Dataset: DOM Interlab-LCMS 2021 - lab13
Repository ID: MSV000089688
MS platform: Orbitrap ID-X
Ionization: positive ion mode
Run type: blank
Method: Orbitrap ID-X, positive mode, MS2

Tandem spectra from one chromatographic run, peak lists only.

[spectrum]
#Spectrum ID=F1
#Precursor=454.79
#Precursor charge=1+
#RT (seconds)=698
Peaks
89.15 ... 11
133.22 ... 10
173.54 ... 19
173.55 ... 10
199.37 ... 100
200.37 ... 10
239.39 ... 15
437.74 ... 5

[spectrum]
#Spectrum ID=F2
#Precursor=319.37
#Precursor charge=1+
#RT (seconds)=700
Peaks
61.54 ... 4
82.74 ... 4
89.15 ... 7
92.81 ... 4
95.13 ... 5
95.18 ... 4
127.32 ... 4
141.35 ... 4
142.68 ... 5
155.30 ... 5
166.25 ... 8
173.54 ... 17
173.55 ... 8
205.30 ... 7
231.15 ... 5
278.49 ... 14
279.37 ... 24
304.33 ... 6
319.37 ... 100
319.54 ... 10

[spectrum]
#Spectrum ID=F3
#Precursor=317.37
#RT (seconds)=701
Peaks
58.19 ... 5
72.94 ... 4
73.98 ... 5
82.96 ... 4
99.62 ... 4
104.57 ... 4
110.11 ... 4
129.28 ... 4
136.85 ... 4
138.82 ... 4
142.17 ... 4
173.54 ... 13
205.30 ... 5
220.34 ... 6
240.27 ... 4
276.43 ... 15
303.74 ... 4
310.67 ... 4
317.37 ... 100

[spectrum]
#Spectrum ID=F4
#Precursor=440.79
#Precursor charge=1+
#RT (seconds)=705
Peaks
71.16 ... 20
83.17 ... 8
85.19 ... 27
89.15 ... 66
130.22 ... 6
133.22 ... 56
173.54 ... 9
173.55 ... 16
177.29 ... 21
195.32 ... 5
229.44 ... 7
239.39 ... 8
273.51 ... 4
283.46 ... 25
423.75 ... 100
424.76 ... 20
440.79 ... 9

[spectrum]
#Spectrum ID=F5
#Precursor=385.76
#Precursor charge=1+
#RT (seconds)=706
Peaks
324.65 ... 100
325.65 ... 21
385.76 ... 20

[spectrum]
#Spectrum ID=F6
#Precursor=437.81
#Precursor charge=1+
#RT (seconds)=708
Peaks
67.12 ... 9
81.15 ... 18
89.15 ... 24
95.18 ... 20
107.19 ... 7
109.21 ... 11
119.20 ... 12
121.22 ... 8
133.22 ... 22
133.23 ... 10
135.25 ... 10
145.24 ... 12
173.54 ... 20
221.30 ... 15
239.39 ... 52
367.66 ... 18
384.71 ... 49
385.69 ... 76
386.70 ... 20
402.74 ... 86
403.72 ... 29
403.74 ... 10
404.72 ... 7
419.78 ... 16
420.76 ... 35
421.60 ... 6
421.77 ... 11
437.81 ... 100

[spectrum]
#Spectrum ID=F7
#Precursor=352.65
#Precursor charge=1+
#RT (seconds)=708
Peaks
71.16 ... 37
77.98 ... 6
83.10 ... 5
85.19 ... 50
89.15 ... 100
101.50 ... 5
123.20 ... 6
133.22 ... 47
173.54 ... 19
173.55 ... 5
177.29 ... 10
180.00 ... 5
185.14 ... 5
195.32 ... 92
196.32 ... 5
208.93 ... 6
213.14 ... 5
225.36 ... 6
250.56 ... 6
277.71 ... 5
335.57 ... 5
335.61 ... 95
336.62 ... 19

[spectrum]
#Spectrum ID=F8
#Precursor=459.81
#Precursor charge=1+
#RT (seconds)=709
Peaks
72.77 ... 2
87.32 ... 2
87.45 ... 3
89.15 ... 2
92.52 ... 2
99.28 ... 2
100.57 ... 2
124.95 ... 2
163.54 ... 2
173.54 ... 12
173.55 ... 9
226.50 ... 2
310.20 ... 3
372.73 ... 2
459.75 ... 3
459.81 ... 100
459.85 ... 4

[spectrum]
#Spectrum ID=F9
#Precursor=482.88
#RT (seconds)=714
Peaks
68.37 ... 6
76.78 ... 5
84.11 ... 6
88.64 ... 6
89.15 ... 60
101.16 ... 6
124.00 ... 7
130.39 ... 7
133.22 ... 53
141.93 ... 6
173.54 ... 26
177.29 ... 20
283.46 ... 100
284.46 ... 11

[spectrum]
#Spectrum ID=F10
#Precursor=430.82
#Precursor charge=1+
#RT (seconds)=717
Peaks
311.60 ... 100
312.61 ... 16
430.82 ... 47

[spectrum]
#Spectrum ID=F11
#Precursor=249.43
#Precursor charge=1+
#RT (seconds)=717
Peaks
57.13 ... 18
61.97 ... 3
63.93 ... 3
71.14 ... 3
81.15 ... 3
83.07 ... 3
85.04 ... 30
90.27 ... 3
103.07 ... 6
104.80 ... 3
126.11 ... 15
127.10 ... 6
137.20 ... 9
144.14 ... 11
145.19 ... 3
145.97 ... 5
146.75 ... 3
146.85 ... 4
148.32 ... 3
148.63 ... 4
173.54 ... 10
193.31 ... 62
249.43 ... 100

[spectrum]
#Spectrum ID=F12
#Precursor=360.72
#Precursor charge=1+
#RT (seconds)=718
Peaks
67.32 ... 5
68.35 ... 5
72.98 ... 5
84.04 ... 6
85.46 ... 5
86.66 ... 5
89.95 ... 5
91.14 ... 34
96.71 ... 4
105.12 ... 5
119.59 ... 5
158.52 ... 6
166.25 ... 5
173.54 ... 10
173.55 ... 11
206.12 ... 5
268.57 ... 25
282.41 ... 5
319.37 ... 15
319.54 ... 8
360.72 ... 100

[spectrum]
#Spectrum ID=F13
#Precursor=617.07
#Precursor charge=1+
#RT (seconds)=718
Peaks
81.03 ... 4
85.19 ... 27
87.13 ... 12
89.15 ... 100
90.15 ... 5
92.11 ... 4
117.21 ... 8
127.16 ... 4
130.22 ... 6
133.22 ... 65
171.59 ... 4
173.54 ... 7
173.55 ... 18
177.29 ... 23
221.36 ... 6
229.44 ... 13
273.51 ... 7
284.46 ... 4
309.50 ... 5
459.74 ... 10
598.73 ... 5
600.03 ... 50
601.04 ... 23
617.07 ... 57

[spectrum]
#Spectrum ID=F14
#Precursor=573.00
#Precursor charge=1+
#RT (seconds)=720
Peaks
73.14 ... 6
81.11 ... 4
85.19 ... 24
87.13 ... 5
89.15 ... 100
90.15 ... 6
117.21 ... 6
130.22 ... 4
133.22 ... 68
134.22 ... 6
161.28 ... 5
173.54 ... 14
177.29 ... 22
221.36 ... 5
229.44 ... 16
273.51 ... 7
371.60 ... 5
415.66 ... 9
555.96 ... 47
556.97 ... 23
573.01 ... 54

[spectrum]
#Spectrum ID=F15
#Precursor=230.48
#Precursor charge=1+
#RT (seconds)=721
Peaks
57.13 ... 15
57.60 ... 7
58.12 ... 61
58.54 ... 8
62.12 ... 6
63.60 ... 7
66.96 ... 7
69.43 ... 7
79.73 ... 7
118.79 ... 7
122.09 ... 21
145.13 ... 8
153.24 ... 6
165.76 ... 7
173.54 ... 13
173.55 ... 11
188.29 ... 7
193.87 ... 6
202.60 ... 8
230.48 ... 100

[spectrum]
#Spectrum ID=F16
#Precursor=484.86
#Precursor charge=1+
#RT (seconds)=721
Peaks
69.51 ... 6
71.16 ... 17
84.39 ... 6
85.19 ... 27
89.15 ... 100
102.14 ... 5
130.22 ... 10
133.22 ... 62
134.22 ... 8
162.52 ... 6
166.24 ... 6
173.54 ... 81
177.29 ... 15
273.51 ... 8
283.46 ... 16
284.46 ... 7
327.53 ... 31
367.37 ... 6
431.23 ... 6
437.93 ... 6
467.82 ... 69
468.82 ... 25
484.86 ... 23

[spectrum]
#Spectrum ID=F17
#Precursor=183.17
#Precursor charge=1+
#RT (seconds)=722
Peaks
57.00 ... 10
59.99 ... 21
73.01 ... 9
114.08 ... 49
119.09 ... 58
132.10 ... 17
140.13 ... 5
142.12 ... 100
155.14 ... 39
160.13 ... 6
173.54 ... 15
183.17 ... 10
183.19 ... 8

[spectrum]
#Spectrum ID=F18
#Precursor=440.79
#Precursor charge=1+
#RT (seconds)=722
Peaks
71.16 ... 24
73.14 ... 5
73.98 ... 4
85.19 ... 21
89.15 ... 100
90.15 ... 4
130.22 ... 7
133.22 ... 67
173.54 ... 11
177.29 ... 21
195.32 ... 6
229.44 ... 11
239.39 ... 15
272.71 ... 4
273.51 ... 7
283.46 ... 39
423.75 ... 97
424.76 ... 18
440.80 ... 11

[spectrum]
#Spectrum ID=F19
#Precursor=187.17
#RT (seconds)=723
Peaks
55.11 ... 14
76.19 ... 5
83.17 ... 29
88.11 ... 100
101.06 ... 8
119.09 ... 15
120.09 ... 22
122.09 ... 8
123.09 ... 10
128.50 ... 6
128.58 ... 6
129.90 ... 6
132.75 ... 7
141.40 ... 7
146.20 ... 17
168.85 ... 6
173.54 ... 13
183.57 ... 6
187.31 ... 43

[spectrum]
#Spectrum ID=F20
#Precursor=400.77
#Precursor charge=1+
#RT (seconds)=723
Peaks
173.55 ... 5
311.60 ... 100
312.61 ... 17
400.78 ... 49

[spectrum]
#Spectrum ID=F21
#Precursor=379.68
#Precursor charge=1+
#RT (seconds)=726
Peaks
71.16 ... 27
85.19 ... 25
89.15 ... 100
130.21 ... 9
133.22 ... 56
151.25 ... 8
173.54 ... 18
177.29 ... 14
195.32 ... 40
213.40 ... 30
232.31 ... 14
239.39 ... 20
250.33 ... 12
257.04 ... 5
290.10 ... 4
301.83 ... 4
335.61 ... 9
363.67 ... 6
379.53 ... 10
379.62 ... 7
379.68 ... 10

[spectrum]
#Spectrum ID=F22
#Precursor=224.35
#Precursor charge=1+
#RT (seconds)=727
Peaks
57.00 ... 10
58.12 ... 5
73.01 ... 6
79.13 ... 8
91.14 ... 5
93.16 ... 30
98.07 ... 11
114.08 ... 100
121.18 ... 13
132.11 ... 15
138.10 ... 4
142.10 ... 59
155.14 ... 19
156.13 ... 5
160.13 ... 20
165.22 ... 19
183.17 ... 16
201.17 ... 4
224.35 ... 45

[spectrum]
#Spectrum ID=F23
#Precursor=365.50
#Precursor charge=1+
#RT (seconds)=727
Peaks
64.98 ... 3
76.96 ... 4
89.15 ... 6
90.19 ... 4
93.12 ... 3
98.17 ... 3
108.88 ... 4
110.01 ... 4
163.63 ... 3
173.54 ... 24
176.96 ... 4
177.27 ... 4
177.32 ... 3
198.65 ... 4
212.94 ... 4
243.34 ... 4
307.65 ... 3
325.59 ... 3
365.50 ... 100

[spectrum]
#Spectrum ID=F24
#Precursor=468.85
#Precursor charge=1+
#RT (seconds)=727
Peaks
69.14 ... 6
81.15 ... 6
89.15 ... 82
92.07 ... 5
101.16 ... 7
126.24 ... 6
130.22 ... 5
133.22 ... 57
144.06 ... 4
144.26 ... 6
164.14 ... 5
173.54 ... 24
177.29 ... 22
213.40 ... 15
227.43 ... 47
228.43 ... 5
239.39 ... 32
283.46 ... 100
284.46 ... 19
447.74 ... 5
451.81 ... 7
452.81 ... 9
468.85 ... 7

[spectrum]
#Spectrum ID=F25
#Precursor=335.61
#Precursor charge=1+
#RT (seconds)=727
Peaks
71.16 ... 26
85.19 ... 23
89.15 ... 100
130.22 ... 10
133.22 ... 42
151.25 ... 7
173.54 ... 4
173.55 ... 4
177.29 ... 8
195.32 ... 35
335.55 ... 13
335.61 ... 17

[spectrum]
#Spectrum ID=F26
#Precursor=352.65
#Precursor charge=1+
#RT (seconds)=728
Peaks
71.16 ... 26
83.17 ... 4
85.19 ... 22
89.15 ... 100
107.18 ... 6
133.22 ... 42
151.25 ... 8
177.29 ... 9
195.32 ... 54
196.32 ... 5
229.44 ... 6
335.61 ... 77
336.62 ... 13

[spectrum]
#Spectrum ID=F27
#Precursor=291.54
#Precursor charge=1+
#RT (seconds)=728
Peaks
57.13 ... 42
71.16 ... 38
85.19 ... 31
89.15 ... 100
107.18 ... 5
130.22 ... 8
133.22 ... 22
151.25 ... 43

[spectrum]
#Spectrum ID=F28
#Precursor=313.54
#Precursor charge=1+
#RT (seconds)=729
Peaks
58.89 ... 2
61.75 ... 2
67.12 ... 4
81.92 ... 2
83.57 ... 2
103.56 ... 2
109.03 ... 2
113.17 ... 2
113.85 ... 2
128.55 ... 2
129.69 ... 1
173.54 ... 14
219.31 ... 2
313.52 ... 4
313.55 ... 100
313.68 ... 16

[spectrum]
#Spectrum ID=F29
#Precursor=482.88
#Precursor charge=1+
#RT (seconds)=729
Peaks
89.15 ... 61
89.59 ... 4
93.55 ... 4
120.22 ... 4
133.22 ... 52
173.54 ... 11
173.55 ... 7
173.55 ... 6
177.29 ... 14
180.39 ... 5
187.98 ... 4
190.62 ... 4
283.46 ... 100
284.46 ... 20
295.63 ... 4
405.47 ... 5
465.84 ... 5

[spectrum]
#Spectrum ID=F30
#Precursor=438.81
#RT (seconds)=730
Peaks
89.15 ... 48
130.22 ... 4
133.22 ... 46
149.17 ... 4
173.55 ... 9
177.29 ... 8
202.91 ... 4
221.30 ... 7
239.39 ... 100
240.39 ... 8
421.77 ... 9

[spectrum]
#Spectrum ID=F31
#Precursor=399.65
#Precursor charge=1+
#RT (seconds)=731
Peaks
83.17 ... 18
99.08 ... 10
101.20 ... 18
125.12 ... 5
142.26 ... 6
143.15 ... 12
173.54 ... 24
199.27 ... 100
200.27 ... 5
299.46 ... 76
300.46 ... 10
399.65 ... 22

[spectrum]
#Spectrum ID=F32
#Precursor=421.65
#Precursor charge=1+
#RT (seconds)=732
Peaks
67.15 ... 5
72.44 ... 5
79.69 ... 5
87.89 ... 5
89.15 ... 6
124.12 ... 5
134.51 ... 5
147.13 ... 16
173.54 ... 24
173.55 ... 12
179.99 ... 5
211.32 ... 6
221.27 ... 8
232.54 ... 6
299.83 ... 6
321.46 ... 29
324.71 ... 5
398.30 ... 6
421.65 ... 100

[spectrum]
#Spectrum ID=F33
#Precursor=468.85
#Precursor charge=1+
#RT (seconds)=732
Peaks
87.13 ... 8
89.15 ... 83
100.28 ... 5
130.22 ... 12
131.41 ... 4
133.22 ... 56
134.22 ... 4
134.27 ... 5
165.26 ... 4
173.54 ... 32
173.55 ... 16
173.89 ... 4
173.97 ... 4
177.29 ... 14
195.32 ... 7
239.39 ... 22
274.06 ... 4
283.46 ... 100
284.46 ... 11
285.06 ... 4
342.80 ... 4
400.37 ... 4
418.18 ... 6
451.24 ... 5
451.81 ... 10

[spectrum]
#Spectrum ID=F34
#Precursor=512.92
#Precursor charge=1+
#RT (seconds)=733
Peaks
81.35 ... 6
89.15 ... 84
118.80 ... 7
122.41 ... 6
130.22 ... 9
133.22 ... 100
134.22 ... 8
173.55 ... 16
177.29 ... 17
194.17 ... 6
221.36 ... 6
227.43 ... 12
228.43 ... 6
283.46 ... 17
327.53 ... 91
328.53 ... 21
342.95 ... 7
365.46 ... 6
434.47 ... 6
455.72 ... 6
495.88 ... 8
496.88 ... 10
512.92 ... 15

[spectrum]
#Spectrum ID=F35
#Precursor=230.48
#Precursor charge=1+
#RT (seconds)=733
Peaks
58.12 ... 55
59.26 ... 5
62.12 ... 5
67.26 ... 5
69.92 ... 5
75.85 ... 6
86.38 ... 5
95.06 ... 5
100.93 ... 5
122.09 ... 13
128.13 ... 10
138.75 ... 5
164.77 ... 5
173.54 ... 11
173.55 ... 7
186.69 ... 5
189.99 ... 6
230.48 ... 100

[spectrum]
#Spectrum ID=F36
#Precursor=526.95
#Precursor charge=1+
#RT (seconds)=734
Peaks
76.48 ... 4
87.13 ... 5
87.78 ... 5
89.15 ... 80
90.15 ... 5
130.22 ... 5
132.58 ... 5
133.22 ... 72
134.22 ... 6
142.90 ... 5
144.57 ... 5
145.04 ... 5
146.85 ... 5
173.53 ... 5
173.54 ... 24
173.56 ... 5
177.29 ... 19
196.10 ... 5
281.08 ... 5
327.53 ... 100
328.53 ... 18
467.03 ... 5
509.91 ... 6
526.96 ... 17

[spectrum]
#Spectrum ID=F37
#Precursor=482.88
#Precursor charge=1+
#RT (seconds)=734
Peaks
89.15 ... 52
94.59 ... 4
130.21 ... 5
133.22 ... 54
136.82 ... 4
173.54 ... 7
177.29 ... 17
283.46 ... 100
284.46 ... 15
465.84 ... 6
482.88 ... 8

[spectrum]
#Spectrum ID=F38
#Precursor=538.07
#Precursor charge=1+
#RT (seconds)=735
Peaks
173.54 ... 11
173.55 ... 19
281.57 ... 26
282.56 ... 100
283.56 ... 19
299.60 ... 33
300.61 ... 9
538.07 ... 21

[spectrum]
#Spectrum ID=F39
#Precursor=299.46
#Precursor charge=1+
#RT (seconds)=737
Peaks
61.09 ... 2
65.06 ... 2
73.99 ... 2
79.11 ... 2
81.03 ... 2
83.79 ... 2
89.95 ... 2
142.11 ... 2
143.85 ... 2
150.01 ... 2
173.54 ... 26
175.29 ... 2
197.29 ... 3
206.09 ... 2
225.31 ... 4
229.35 ... 7
238.33 ... 4
239.34 ... 6
242.33 ... 4
253.41 ... 14
257.37 ... 11
258.53 ... 11
281.43 ... 24
282.44 ... 4
299.46 ... 100
299.65 ... 2

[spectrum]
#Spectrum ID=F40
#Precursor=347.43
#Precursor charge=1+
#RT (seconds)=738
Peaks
89.15 ... 6
90.76 ... 7
91.07 ... 18
93.37 ... 5
104.56 ... 5
107.32 ... 5
128.59 ... 5
151.25 ... 5
155.48 ... 5
173.54 ... 32
173.55 ... 28
224.92 ... 5
237.36 ... 7
265.42 ... 11
347.43 ... 100
347.53 ... 6

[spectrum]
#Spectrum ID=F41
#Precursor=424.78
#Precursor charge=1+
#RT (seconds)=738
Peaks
71.16 ... 5
87.13 ... 5
89.15 ... 58
133.22 ... 44
151.25 ... 7
173.55 ... 12
177.29 ... 10
195.32 ... 21
219.32 ... 6
239.39 ... 100
240.39 ... 9
407.74 ... 10
424.62 ... 10

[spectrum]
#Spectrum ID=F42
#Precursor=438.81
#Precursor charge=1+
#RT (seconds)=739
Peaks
89.15 ... 47
130.22 ... 5
133.22 ... 44
151.25 ... 4
173.54 ... 8
177.29 ... 9
195.32 ... 5
221.30 ... 9
239.39 ... 100
240.39 ... 7
421.77 ... 9

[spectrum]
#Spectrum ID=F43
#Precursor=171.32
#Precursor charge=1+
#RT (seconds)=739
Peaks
52.86 ... 4
55.11 ... 17
70.13 ... 5
70.56 ... 4
72.12 ... 75
83.17 ... 22
89.16 ... 51
98.22 ... 5
116.20 ... 5
124.65 ... 4
130.29 ... 11
130.57 ... 4
171.32 ... 100

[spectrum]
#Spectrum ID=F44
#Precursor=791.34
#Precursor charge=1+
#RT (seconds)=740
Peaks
89.15 ... 12
102.86 ... 5
114.15 ... 6
114.74 ... 6
119.66 ... 8
131.08 ... 9
133.22 ... 19
135.13 ... 7
156.43 ... 8
160.14 ... 11
173.51 ... 9
173.52 ... 10
173.53 ... 19
173.55 ... 62
173.56 ... 17
185.71 ... 10
220.48 ... 10
227.43 ... 100
228.43 ... 13
239.99 ... 10
269.76 ... 11
302.42 ... 11
366.53 ... 10
373.43 ... 11
632.72 ... 11
693.62 ... 11
791.36 ... 12

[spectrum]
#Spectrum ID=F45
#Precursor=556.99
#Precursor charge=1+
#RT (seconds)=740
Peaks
87.13 ... 9
89.15 ... 94
115.23 ... 7
130.21 ... 7
130.78 ... 5
133.22 ... 87
158.97 ... 5
173.33 ... 15
173.54 ... 43
177.29 ... 31
186.65 ... 6
198.77 ... 5
227.43 ... 18
279.37 ... 22
283.46 ... 10
313.91 ... 6
327.53 ... 14
371.60 ... 100
372.60 ... 28
396.23 ... 6
421.90 ... 6
434.37 ... 7
539.95 ... 10
540.95 ... 10
556.99 ... 34

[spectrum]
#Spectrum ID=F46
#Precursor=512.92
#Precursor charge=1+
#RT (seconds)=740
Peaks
87.13 ... 5
87.20 ... 6
89.15 ... 80
90.15 ... 5
133.22 ... 70
134.22 ... 5
146.85 ... 5
173.05 ... 4
173.54 ... 8
173.55 ... 9
177.29 ... 17
227.43 ... 5
239.39 ... 8
280.75 ... 5
283.46 ... 16
284.46 ... 8
327.53 ... 100
328.53 ... 16
340.61 ... 4
442.83 ... 4
492.51 ... 5
495.88 ... 13
496.89 ... 5
512.92 ... 15

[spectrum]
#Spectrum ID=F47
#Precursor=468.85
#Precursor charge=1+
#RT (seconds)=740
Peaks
71.16 ... 4
89.15 ... 68
130.22 ... 7
133.22 ... 46
173.55 ... 20
177.29 ... 14
195.32 ... 5
239.39 ... 18
283.46 ... 100
284.46 ... 6
451.81 ... 7
468.85 ... 6

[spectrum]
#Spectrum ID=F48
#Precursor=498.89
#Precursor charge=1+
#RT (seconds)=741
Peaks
89.15 ... 100
91.07 ... 4
133.22 ... 83
134.22 ... 7
146.85 ... 4
173.53 ... 4
173.54 ... 7
173.55 ... 6
177.29 ... 20
178.29 ... 5
195.32 ... 7
227.18 ... 5
239.39 ... 12
283.46 ... 23
327.53 ... 98
328.53 ... 13
481.85 ... 10
498.89 ... 17

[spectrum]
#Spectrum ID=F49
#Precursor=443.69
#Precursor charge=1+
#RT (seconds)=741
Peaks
83.13 ... 5
173.54 ... 35
175.19 ... 13
231.31 ... 7
275.34 ... 5
331.46 ... 100
332.46 ... 15
387.58 ... 70
388.58 ... 13
443.77 ... 12

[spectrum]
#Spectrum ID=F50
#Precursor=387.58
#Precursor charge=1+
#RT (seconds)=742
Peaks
67.50 ... 6
73.04 ... 5
82.97 ... 7
83.13 ... 13
94.43 ... 5
112.99 ... 7
125.52 ... 6
140.34 ... 6
161.11 ... 5
173.54 ... 13
173.55 ... 32
175.19 ... 38
226.99 ... 6
231.31 ... 9
269.70 ... 6
275.34 ... 14
331.46 ... 100
332.46 ... 14
387.58 ... 26
387.62 ... 6
387.77 ... 13

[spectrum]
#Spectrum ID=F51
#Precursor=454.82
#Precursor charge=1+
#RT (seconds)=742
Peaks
89.15 ... 77
133.22 ... 57
134.22 ... 4
173.54 ... 7
173.55 ... 5
177.29 ... 17
195.32 ... 5
239.39 ... 27
283.46 ... 100
284.46 ... 13
437.78 ... 17
454.82 ... 6
